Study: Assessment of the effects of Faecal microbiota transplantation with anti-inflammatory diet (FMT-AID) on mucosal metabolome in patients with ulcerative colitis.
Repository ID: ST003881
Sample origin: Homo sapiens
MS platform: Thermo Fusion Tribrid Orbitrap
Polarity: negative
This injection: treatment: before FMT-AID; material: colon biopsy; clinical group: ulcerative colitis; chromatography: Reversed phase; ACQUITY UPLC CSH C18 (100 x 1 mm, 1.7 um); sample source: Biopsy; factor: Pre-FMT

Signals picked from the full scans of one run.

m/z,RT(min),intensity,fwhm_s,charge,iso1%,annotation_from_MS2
91.003,0.11,5.2e6,7,-,-,
105.019,0.14,1.7e5,20,-,-,C3H5O4-
116.928,0.23,1.5e6,5,-,-,
112.985,0.23,9.0e5,27,-,-,
173.926,0.26,1.3e5,20,-,-,
75.009,0.29,7.7e5,12,-,-,
91.003,0.35,5.3e6,16,-,-,
116.928,0.38,1.8e6,14,-,-,
100.933,0.38,2.0e5,12,-,-,
91.004,0.41,4.8e6,9,-,-,
117.928,0.41,2.2e5,23,-,-,
115.921,0.44,2.4e5,20,-,-,
144.923,0.44,2.1e5,20,-,-,
160.935,0.44,1.3e5,16,-,-,
288.937,0.50,1.9e6,5,-,-,
402.917,0.50,4.9e5,5,-,-,
304.914,0.50,4.1e5,7,-,-,
275.906,0.50,2.0e5,7,-,-,
146.961,0.50,1.4e5,9,-,-,
158.978,0.52,5.0e6,9,1,3,
174.956,0.52,3.2e6,9,1,4,
272.959,0.52,3.1e6,5,-,-,
159.979,0.52,6.4e5,9,1,10,
130.983,0.52,5.3e5,7,1,12,
178.978,0.52,1.8e5,7,-,-,
132.923,0.52,1.4e5,11,-,-,
226.966,0.55,1.8e6,7,1,3,
128.959,0.55,1.5e6,7,-,-,
294.954,0.55,8.0e5,7,-,-,
378.915,0.55,7.7e5,5,-,-,
242.944,0.55,6.3e5,9,1,4,
362.941,0.55,6.1e5,9,-,-,
227.967,0.55,2.1e5,7,1,19,
258.918,0.55,1.3e5,9,-,-,
112.985,0.58,1.3e7,9,1,2,
264.935,0.58,2.9e6,7,-,-,
248.961,0.58,2.6e6,7,-,-,
180.973,0.58,1.6e6,7,-,-,
142.996,0.58,1.8e5,7,-,-,
128.959,0.61,4.6e6,7,-,-,
241.092,0.61,4.0e5,5,-,-,C7H14N4NaO4-
130.958,0.61,3.4e5,5,-,-,
225.062,0.64,1.0e7,7,1,8,
173.104,0.64,1.1e6,5,-,-,C6H13N4O2-
154.062,0.64,1.1e6,5,-,-,
284.099,0.64,7.9e5,5,-,-,
145.062,0.67,7.1e6,5,1,9,
228.064,0.67,1.9e6,7,1,7,C6H15NO6P-
214.049,0.67,1.0e6,9,-,-,C5H13NO6P-
131.046,0.67,9.8e5,7,-,-,
325.125,0.67,6.5e5,5,-,-,
168.043,0.67,5.3e5,9,-,-,
307.073,0.67,5.2e5,5,-,-,
281.031,0.67,5.0e5,7,-,-,
298.114,0.67,4.5e5,5,-,-,
304.071,0.67,4.1e5,7,-,-,
323.078,0.67,3.6e5,5,-,-,
127.051,0.67,2.7e5,5,-,-,
74.025,0.67,2.1e5,7,-,-,
125.007,0.67,1.8e5,7,-,-,
141.015,0.67,1.0e5,7,-,-,
132.030,0.70,3.0e7,5,1,4,C4H6NO4-
218.031,0.70,1.8e7,5,1,11,
124.007,0.70,1.7e7,7,1,3,C2H7NO3S [M-H]-
219.028,0.70,1.5e7,5,-,-,
262.038,0.70,1.3e7,5,-,-,
263.035,0.70,8.9e6,5,1,8,
217.035,0.70,8.7e6,5,1,3,
261.042,0.70,7.8e6,5,-,-,
221.026,0.70,6.5e6,5,-,-,
105.017,0.70,5.2e6,7,1,3,
128.035,0.70,4.6e6,7,1,6,
177.019,0.70,4.2e6,5,-,-,
293.067,0.70,3.6e6,5,-,-,
306.045,0.70,3.5e6,5,-,-,
175.020,0.70,3.3e6,5,-,-,
174.024,0.70,3.1e6,7,-,-,
176.023,0.70,3.0e6,5,-,-,
292.070,0.70,2.7e6,5,-,-,
305.049,0.70,2.7e6,5,-,-,
260.045,0.70,2.6e6,5,-,-,
104.021,0.70,2.3e6,7,-,-,
118.051,0.70,2.2e6,7,-,-,C4H9NO3 [M-H]-
102.056,0.70,2.1e6,5,-,-,
307.041,0.70,2.0e6,5,-,-,
336.077,0.70,2.0e6,5,-,-,
337.073,0.70,1.8e6,5,-,-,
205.052,0.70,1.7e6,5,-,-,
179.056,0.70,1.4e6,11,1,6,
249.022,0.70,1.3e6,7,-,-,C4H13N2O6S2-
172.042,0.70,1.2e6,5,-,-,
380.084,0.70,1.2e6,5,-,-,
173.028,0.70,1.1e6,7,-,-,
150.026,0.70,1.0e6,5,-,-,
304.052,0.70,1.0e6,5,-,-,
248.025,0.70,9.0e5,5,-,-,
381.080,0.70,8.9e5,5,-,-,
88.040,0.70,8.3e5,11,-,-,
202.079,0.70,8.1e5,9,1,16,
249.059,0.70,7.2e5,5,-,-,
175.026,0.70,7.1e5,5,-,-,
367.105,0.70,7.0e5,5,-,-,
260.056,0.70,6.9e5,5,-,-,
335.081,0.70,6.4e5,5,-,-,
291.074,0.70,5.9e5,5,-,-,
192.035,0.70,5.6e5,5,-,-,
319.063,0.70,5.5e5,5,-,-,
131.013,0.70,5.5e5,5,-,-,
146.049,0.70,5.4e5,5,-,-,
379.088,0.70,5.3e5,5,-,-,
193.031,0.70,4.9e5,5,-,-,
259.049,0.70,4.8e5,5,-,-,
320.075,0.70,4.7e5,7,-,-,
259.060,0.70,4.6e5,5,-,-,
115.004,0.70,4.6e5,7,-,-,
203.016,0.70,4.5e5,11,-,-,
318.066,0.70,4.4e5,7,-,-,
332.042,0.70,4.0e5,5,-,-,
144.047,0.70,3.8e5,9,-,-,
149.024,0.70,3.7e5,9,-,-,
248.062,0.70,3.3e5,7,-,-,
130.017,0.70,3.2e5,5,-,-,
424.091,0.70,2.9e5,5,-,-,
147.043,0.70,2.9e5,5,-,-,
362.073,0.70,2.9e5,7,-,-,
103.024,0.70,2.9e5,5,-,-,
363.070,0.70,2.6e5,5,-,-,
231.049,0.70,2.5e5,5,-,-,
148.028,0.70,2.3e5,5,-,-,
189.019,0.70,2.3e5,7,-,-,
326.109,0.70,2.3e5,5,-,-,
79.957,0.70,2.1e5,7,-,-,
161.045,0.70,2.0e5,11,-,-,
114.020,0.70,1.9e5,7,-,-,
302.101,0.70,1.8e5,7,-,-,
407.077,0.70,1.7e5,5,-,-,
191.038,0.70,1.7e5,5,-,-,
113.024,0.70,1.6e5,9,-,-,
188.023,0.70,1.5e5,7,-,-,
275.055,0.70,1.5e5,9,-,-,
133.012,0.70,1.4e5,5,-,-,
143.035,0.70,1.4e5,9,-,-,
119.035,0.70,1.3e5,11,-,-,
71.014,0.70,1.2e5,9,-,-,
299.104,0.70,1.1e5,7,-,-,
146.046,0.73,4.4e7,7,1,10,C5H8NO4-
96.969,0.73,4.3e6,5,-,-,H2O4P-
140.976,0.73,1.6e6,9,-,-,
254.987,0.73,1.6e6,7,-,-,
253.991,0.73,1.4e6,5,-,-,
166.973,0.73,1.3e6,5,-,-,
285.019,0.73,8.7e5,5,-,-,
160.935,0.73,8.1e5,9,-,-,
165.976,0.73,6.5e5,5,-,-,
297.998,0.73,6.4e5,5,-,-,
252.994,0.73,4.8e5,5,-,-,
221.984,0.73,4.8e5,7,-,-,
174.088,0.73,4.6e5,7,-,-,
139.980,0.73,3.9e5,7,-,-,
124.982,0.73,3.7e5,7,-,-,
237.989,0.73,3.5e5,7,-,-,
289.115,0.73,3.3e5,7,-,-,
284.023,0.73,2.5e5,5,-,-,
122.966,0.73,2.4e5,7,-,-,
384.037,0.73,1.7e5,7,-,-,
280.036,0.73,1.5e5,9,-,-,
204.942,0.73,1.4e5,9,-,-,
317.069,0.73,1.4e5,7,-,-,
243.039,0.73,1.3e5,7,-,-,
101.005,0.73,1.2e5,7,-,-,
145.031,0.73,1.2e5,7,-,-,
194.030,0.73,1.1e5,7,-,-,
131.082,0.73,1.1e5,12,-,-,
215.033,0.76,4.9e6,7,-,-,C5H12O7P-
217.030,0.76,1.6e6,7,1,19,
140.994,0.76,1.3e6,7,-,-,
244.023,0.76,1.0e6,7,-,-,C5H11NO8P-
195.051,0.76,1.0e6,7,1,5,
139.997,0.76,6.4e5,7,-,-,
277.033,0.76,6.4e5,9,-,-,
204.055,0.76,4.7e5,9,-,-,
142.991,0.76,4.3e5,7,-,-,
241.029,0.76,4.0e5,7,-,-,
165.040,0.76,3.7e5,11,-,-,
217.016,0.76,3.4e5,7,-,-,
245.043,0.76,2.3e5,32,-,-,
230.007,0.76,1.9e5,9,-,-,
101.024,0.76,1.8e5,18,-,-,
159.939,0.76,1.8e5,9,-,-,
323.041,0.76,1.6e5,7,-,-,
221.047,0.76,1.4e5,7,-,-,
193.035,0.76,1.4e5,14,-,-,
272.065,0.76,1.1e5,9,-,-,
377.086,0.79,2.9e6,9,1,12,
147.030,0.79,1.6e6,18,1,5,C5H7O5-
439.086,0.79,1.5e6,9,1,13,C12H24O15P-
387.115,0.79,1.1e6,7,1,13,
129.019,0.79,1.1e6,18,1,6,C5H5O4-
256.060,0.79,8.3e5,9,1,9,
130.062,0.79,8.1e5,5,-,-,
135.030,0.79,6.6e5,9,-,-,
445.053,0.79,3.4e5,7,-,-,
341.109,0.79,3.4e5,7,-,-,
185.022,0.79,2.9e5,7,-,-,
166.039,0.79,2.5e5,5,-,-,
447.072,0.79,2.3e5,7,-,-,
423.092,0.79,2.0e5,12,-,-,
203.067,0.79,1.9e5,7,-,-,
260.089,0.79,1.7e5,5,-,-,
111.009,0.79,1.2e5,16,-,-,
197.808,0.82,1.2e7,7,1,2,
195.811,0.82,1.0e7,7,-,-,
96.969,0.82,7.1e6,12,1,0,H2O4P-
91.004,0.82,3.3e6,25,-,-,
80.975,0.82,2.4e6,9,-,-,
201.802,0.82,1.2e6,7,-,-,
160.842,0.82,6.9e5,7,-,-,
162.839,0.82,6.6e5,7,-,-,
193.816,0.82,5.9e5,7,-,-,
267.072,0.82,2.6e5,12,-,-,
196.811,0.82,2.2e5,5,-,-,
318.060,0.82,2.1e5,7,-,-,
164.836,0.82,1.8e5,7,-,-,
201.035,0.82,1.1e5,7,-,-,
191.020,0.85,2.1e6,18,1,7,C6H7O7-
173.040,0.85,1.5e6,5,1,4,
425.081,0.85,9.6e5,7,1,13,
181.072,0.85,8.9e5,7,-,-,
142.975,0.85,5.6e5,21,-,-,
523.058,0.85,3.6e5,7,1,13,
132.012,0.85,3.5e5,7,-,-,
105.019,0.85,2.9e5,9,-,-,
537.063,0.85,2.6e5,9,-,-,
172.046,0.85,2.3e5,5,-,-,
274.105,0.85,2.2e5,5,-,-,
333.059,0.85,1.6e5,23,-,-,
229.990,0.85,1.2e5,5,-,-,
132.946,0.88,1.5e6,9,-,-,
209.030,0.88,1.1e6,18,1,6,C6H9O8-
539.139,0.88,7.9e5,7,1,19,
601.139,0.88,7.5e5,9,1,19,
549.168,0.88,2.3e5,7,1,19,
699.117,0.88,2.1e5,7,-,-,
401.057,0.88,1.4e5,9,1,12,
291.013,0.88,1.4e5,11,-,-,
419.068,0.88,1.1e5,9,-,-,
134.895,0.91,1.4e6,16,-,-,
308.099,0.91,9.5e5,16,1,13,C11H18NO9-
307.007,0.91,5.8e5,14,1,6,C6H12O12P-
288.997,0.91,5.8e5,14,1,7,C6H10O11P-
136.892,0.91,4.1e5,16,-,-,
406.076,0.91,3.3e5,14,-,-,
180.900,0.91,1.6e5,12,-,-,
135.895,0.91,1.5e5,18,-,-,
273.002,0.91,1.3e5,11,-,-,
100.933,0.91,1.1e5,16,-,-,
115.921,0.91,1.1e5,16,-,-,
259.023,0.94,5.5e6,30,1,7,
194.947,0.94,4.9e6,16,-,-,
357.000,0.94,2.5e6,16,1,7,C6H15O13P2-
176.936,0.94,1.8e6,16,-,-,
292.924,0.94,1.4e6,12,-,-,
78.959,0.94,9.9e5,32,-,-,
178.952,0.94,8.8e5,19,-,-,
134.943,0.94,5.7e5,23,-,-,
196.895,0.94,3.7e5,14,-,-,
289.033,0.94,3.6e5,28,1,8,
454.977,0.94,3.3e5,12,1,7,
168.991,0.94,2.8e5,32,-,-,C3H6O6P-
326.989,0.94,2.5e5,16,-,-,C5H13O12P2-
273.038,0.94,2.3e5,26,-,-,C7H14O9P-
276.929,0.94,2.2e5,14,-,-,
266.968,0.94,2.2e5,14,-,-,
314.906,0.94,2.1e5,14,-,-,
519.053,0.94,2.1e5,14,1,13,
160.941,0.94,2.0e5,19,-,-,
341.005,0.94,1.7e5,21,-,-,
387.010,0.94,1.3e5,16,-,-,
208.962,0.94,1.3e5,21,-,-,
412.883,0.94,1.3e5,12,-,-,
270.986,0.94,1.2e5,16,-,-,
398.026,0.94,1.1e5,18,-,-,
96.969,0.96,6.9e6,12,-,-,H2O4P-
132.946,0.96,1.8e6,16,-,-,
229.012,0.96,5.5e5,32,1,6,C5H10O8P-
216.929,0.96,1.9e5,16,-,-,
259.808,0.99,1.6e5,41,-,-,
257.811,0.99,1.5e5,41,-,-,
80.975,1.02,3.0e6,16,1,1,
230.991,1.02,4.9e5,7,-,-,C4H8O9P-
110.985,1.02,4.6e5,35,-,-,
275.022,1.02,4.0e5,9,-,-,
393.044,1.02,3.1e5,9,1,9,C10H18O14P-
252.973,1.02,1.8e5,7,-,-,
116.951,1.02,1.7e5,25,-,-,
351.038,1.02,1.1e5,7,-,-,
133.014,1.05,1.3e7,7,1,4,C4H5O5-
226.997,1.05,8.1e5,7,1,6,
115.004,1.05,7.7e5,11,1,4,
146.046,1.05,3.9e5,7,-,-,
300.049,1.05,2.9e5,35,1,8,
241.816,1.05,2.4e5,34,-,-,
373.066,1.05,1.9e5,7,-,-,
257.879,1.05,1.5e5,14,-,-,
259.876,1.05,1.1e5,12,-,-,
89.024,1.08,2.7e6,9,-,-,
152.035,1.08,2.1e6,7,1,7,C7H6NO3-
167.021,1.08,1.4e6,5,1,5,
322.045,1.08,1.3e6,7,1,9,
275.089,1.08,1.1e6,7,-,-,C10H15N2O7-
111.020,1.08,4.7e5,14,-,-,
278.055,1.08,3.8e5,5,-,-,
420.022,1.08,3.0e5,7,-,-,C9H16N3O12P2-
250.012,1.08,2.6e5,5,-,-,
96.960,1.08,2.5e5,9,-,-,
231.032,1.08,2.3e5,5,-,-,
151.004,1.08,1.5e5,7,-,-,
301.043,1.08,1.5e5,5,-,-,
264.998,1.08,1.4e5,5,-,-,
203.067,1.08,1.3e5,5,-,-,
183.016,1.08,1.3e5,9,-,-,
243.062,1.08,1.2e5,5,-,-,
125.024,1.08,1.1e5,5,-,-,
169.014,1.08,1.0e5,12,-,-,
96.969,1.11,3.4e6,18,-,-,H2O4P-
171.008,1.11,5.9e5,7,-,-,C5H4ClN4O-
166.999,1.11,3.3e5,103,1,8,C7H3O5-
153.019,1.11,2.8e5,7,-,-,
173.005,1.11,2.2e5,5,-,-,
136.034,1.11,1.7e5,5,-,-,
297.015,1.11,1.1e5,37,-,-,
197.022,1.14,3.6e5,34,1,7,
243.813,1.14,2.1e5,34,-,-,
80.975,1.17,2.6e6,21,-,-,
153.869,1.17,2.2e5,46,-,-,
156.925,1.17,1.1e5,44,-,-,
91.004,1.20,3.0e6,7,-,-,
155.866,1.20,1.3e5,46,-,-,
199.038,1.23,7.6e5,41,1,5,
213.889,1.23,3.2e5,16,1,4,
115.021,1.23,1.1e5,20,-,-,
89.024,1.29,3.5e6,18,1,3,C3H5O3-
187.001,1.32,1.9e5,27,-,-,C3H8O7P-
133.014,1.35,2.3e6,7,-,-,
96.969,1.41,3.4e6,12,-,-,H2O4P-
91.004,1.41,3.2e6,16,-,-,
154.928,1.41,3.2e5,42,-,-,
151.026,1.47,1.1e6,14,1,5,
116.928,1.47,7.6e5,51,-,-,
91.004,1.50,3.6e6,9,-,-,
89.024,1.50,3.0e6,12,-,-,C3H5O3-
174.041,1.53,8.0e5,16,1,6,
322.045,1.53,3.6e5,18,1,10,
146.983,1.53,1.1e5,27,-,-,
89.024,1.56,3.0e6,7,-,-,C3H5O3-
91.004,1.61,4.0e6,20,-,-,
225.897,1.61,1.1e5,37,-,-,
289.068,1.67,7.9e5,16,1,12,
341.039,1.67,1.1e5,16,1,9,
279.039,1.70,2.4e6,14,1,10,
243.062,1.70,7.0e5,16,1,10,
205.840,1.70,4.6e5,41,-,-,
167.021,1.70,4.3e5,12,1,5,
102.957,1.70,1.2e5,34,-,-,
154.898,1.70,1.1e5,20,-,-,
94.925,1.73,1.4e5,20,-,-,
135.031,1.76,2.9e6,27,1,6,C5H3N4O-
92.928,1.76,2.0e5,20,-,-,
164.927,1.76,1.6e5,32,-,-,
116.928,1.79,8.2e5,11,-,-,
128.035,1.79,5.0e5,7,-,-,
215.869,1.79,1.3e5,32,-,-,
171.008,1.82,3.1e5,14,1,6,C5H4ClN4O-
205.840,1.85,5.2e5,12,1,2,
209.834,1.85,1.6e5,32,-,-,
279.908,1.85,1.0e5,18,-,-,
191.020,1.91,1.3e6,27,1,7,Citric acid; C6H8O7 [M-H]-
221.852,1.91,3.5e5,12,1,24,
185.994,1.91,2.4e5,11,1,5,
220.814,1.91,1.4e5,9,-,-,
225.846,1.91,1.2e5,12,-,-,
128.035,1.94,5.1e6,12,1,5,
116.928,1.94,9.4e5,12,-,-,
257.819,1.94,4.4e5,14,-,-,
255.822,1.94,4.4e5,12,-,-,
288.877,1.94,3.0e5,9,1,4,
259.816,1.94,1.5e5,12,-,-,
218.817,1.94,1.4e5,9,-,-,
196.023,1.97,2.2e5,16,1,7,
160.061,1.97,1.1e5,12,-,-,
115.004,2.03,7.1e5,7,-,-,
289.937,2.03,2.1e5,25,1,6,
214.988,2.03,1.6e5,11,-,-,
91.004,2.06,4.7e6,23,-,-,
135.031,2.06,3.1e5,7,-,-,C5H3N4O-
242.007,2.09,1.1e5,12,-,-,
91.004,2.12,4.7e6,14,-,-,
116.928,2.12,1.1e6,16,-,-,
117.019,2.12,8.2e5,5,1,6,
225.017,2.12,3.6e5,14,1,7,
